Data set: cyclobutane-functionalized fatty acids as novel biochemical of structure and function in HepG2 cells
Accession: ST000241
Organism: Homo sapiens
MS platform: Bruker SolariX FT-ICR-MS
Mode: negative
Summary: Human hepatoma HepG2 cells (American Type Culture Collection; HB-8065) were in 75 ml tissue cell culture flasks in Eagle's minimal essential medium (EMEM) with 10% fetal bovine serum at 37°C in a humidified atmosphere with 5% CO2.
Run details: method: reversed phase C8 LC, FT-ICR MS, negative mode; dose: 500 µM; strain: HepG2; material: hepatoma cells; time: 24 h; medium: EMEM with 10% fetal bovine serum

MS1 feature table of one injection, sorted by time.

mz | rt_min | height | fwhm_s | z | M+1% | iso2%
854.568 | 40.49 | 1.0e5 | 13 | - | - | -
804.541 | 40.52 | 8.7e4 | 9 | - | - | -
1424.900 | 40.53 | 9.4e4 | 10 | - | - | -
806.571 | 40.62 | 9.8e4 | 10 | - | - | -
845.512 | 40.71 | 8.1e4 | 8 | - | - | -
804.543 | 40.77 | 1.1e5 | 11 | - | - | -
804.558 | 40.83 | 1.3e5 | 17 | - | - | -
748.551 | 40.83 | 1.2e5 | 25 | - | - | -
854.568 | 40.95 | 9.5e4 | 8 | - | - | -
845.512 | 40.95 | 9.0e4 | 7 | - | - | -
258.858 | 40.97 | 7.1e4 | 46 | - | - | -
806.572 | 40.98 | 8.4e4 | 18 | - | - | -
819.529 | 41.04 | 1.1e5 | 7 | - | - | -
870.523 | 41.06 | 9.7e4 | 11 | - | - | -
459.196 | 41.12 | 1.0e5 | 37 | - | - | -
1450.914 | 41.15 | 1.2e5 | 19 | - | - | -
845.513 | 41.19 | 1.0e5 | 21 | - | - | -
854.567 | 41.22 | 1.2e5 | 27 | - | - | -
1449.909 | 41.30 | 1.2e5 | 13 | - | - | -
1425.902 | 41.31 | 1.0e5 | 6 | - | - | -
223.036 | 41.31 | 5.6e4 | 8 | - | - | -
828.083 | 41.33 | 8.2e4 | 11 | - | - | -
981.098 | 41.39 | 1.3e5 | 13 | - | - | -
830.569 | 41.54 | 7.0e4 | 7 | - | - | -
1450.916 | 41.55 | 1.1e5 | 22 | - | - | -
855.572 | 41.60 | 1.1e5 | 14 | - | - | -
1399.891 | 41.63 | 1.0e5 | 5 | - | - | -
776.544 | 41.76 | 9.0e4 | 13 | - | - | -
748.551 | 41.78 | 1.2e5 | 22 | - | - | -
981.098 | 41.79 | 1.1e5 | 8 | - | - | -
1371.874 | 41.81 | 1.3e5 | 4 | - | - | -
258.858 | 41.81 | 8.1e4 | 35 | - | - | -
854.568 | 41.90 | 1.3e5 | 21 | - | - | -
830.572 | 41.91 | 8.6e4 | 8 | - | - | -
793.514 | 42.02 | 1.2e5 | 14 | - | - | -
804.558 | 42.05 | 1.2e5 | 14 | - | - | -
806.571 | 42.08 | 8.6e4 | 5 | - | - | -
459.196 | 42.11 | 1.2e5 | 28 | - | - | -
1024.762 | 42.11 | 9.7e4 | 6 | - | - | -
981.096 | 42.26 | 1.1e5 | 10 | - | - | -
804.558 | 42.28 | 1.2e5 | 18 | - | - | -
748.551 | 42.34 | 1.2e5 | 15 | - | - | -
854.568 | 42.36 | 1.2e5 | 30 | - | - | -
649.683 | 42.36 | 6.6e4 | 7 | - | - | -
793.514 | 42.43 | 1.2e5 | 23 | - | - | -
459.196 | 42.43 | 9.2e4 | 12 | - | - | -
1024.759 | 42.48 | 1.1e5 | 14 | - | - | -
258.858 | 42.48 | 5.8e4 | 10 | - | - | -
223.036 | 42.48 | 5.4e4 | 10 | - | - | -
819.529 | 42.49 | 1.0e5 | 16 | - | - | -
649.859 | 42.60 | 9.1e4 | 5 | - | - | -
1425.898 | 42.63 | 9.0e4 | 6 | - | - | -
854.568 | 42.69 | 1.2e5 | 10 | - | - | -
819.528 | 42.69 | 8.7e4 | 9 | - | - | -
804.557 | 42.72 | 1.2e5 | 6 | - | - | -
1024.759 | 42.72 | 1.0e5 | 11 | - | - | -
806.571 | 42.87 | 1.1e5 | 15 | - | - | -
1399.888 | 42.90 | 1.1e5 | 14 | - | - | -
671.067 | 42.99 | 1.3e5 | 20 | - | - | -
845.513 | 43.00 | 1.2e5 | 22 | - | - | -
793.514 | 43.03 | 1.0e5 | 9 | - | - | -
459.196 | 43.09 | 1.1e5 | 35 | - | - | -
748.552 | 43.11 | 1.1e5 | 15 | - | - | -
855.573 | 43.12 | 8.5e4 | 9 | - | - | -
870.522 | 43.14 | 1.4e5 | 7 | - | - | -
1423.897 | 43.23 | 9.9e4 | 8 | - | - | -
459.196 | 43.33 | 1.0e5 | 19 | - | - | -
748.551 | 43.41 | 1.2e5 | 12 | - | - | -
258.858 | 43.42 | 6.5e4 | 16 | - | - | -
1423.898 | 43.47 | 1.2e5 | 26 | - | - | -
804.558 | 43.47 | 1.0e5 | 11 | - | - | -
776.545 | 43.60 | 7.8e4 | 6 | - | - | -
793.514 | 43.62 | 1.1e5 | 10 | - | - | -
819.527 | 43.62 | 9.2e4 | 13 | - | - | -
1451.930 | 43.62 | 8.7e4 | 6 | - | - | -
806.572 | 43.72 | 9.9e4 | 34 | - | - | -
459.196 | 43.74 | 1.1e5 | 12 | - | - | -
748.551 | 43.86 | 1.0e5 | 20 | - | - | -
793.515 | 43.90 | 1.1e5 | 7 | - | - | -
1371.873 | 44.01 | 1.3e5 | 31 | - | - | -
258.858 | 44.02 | 6.0e4 | 23 | - | - | -
981.096 | 44.10 | 1.1e5 | 11 | - | - | -
855.571 | 44.20 | 8.9e4 | 7 | - | - | -
459.196 | 44.23 | 1.2e5 | 22 | - | - | -
258.858 | 44.23 | 6.6e4 | 12 | - | - | -
749.564 | 44.24 | 9.9e4 | 8 | - | - | -
845.512 | 44.32 | 1.1e5 | 5 | - | - | -
981.098 | 44.41 | 1.1e5 | 11 | - | - | -
748.551 | 44.51 | 1.2e5 | 9 | - | - | -
857.651 | 44.51 | 1.1e5 | 9 | - | - | -
855.571 | 44.53 | 9.6e4 | 13 | - | - | -
804.557 | 44.57 | 1.1e5 | 27 | - | - | -
981.098 | 44.65 | 1.1e5 | 9 | - | - | -
870.523 | 44.66 | 1.3e5 | 34 | - | - | -
793.514 | 44.71 | 1.0e5 | 29 | - | - | -
855.572 | 44.72 | 9.1e4 | 5 | - | - | -
1427.917 | 44.74 | 1.4e5 | 13 | - | - | -
459.196 | 44.75 | 8.2e4 | 13 | - | - | -
804.543 | 44.77 | 1.1e5 | 9 | - | - | -
845.513 | 44.77 | 8.9e4 | 8 | - | - | -
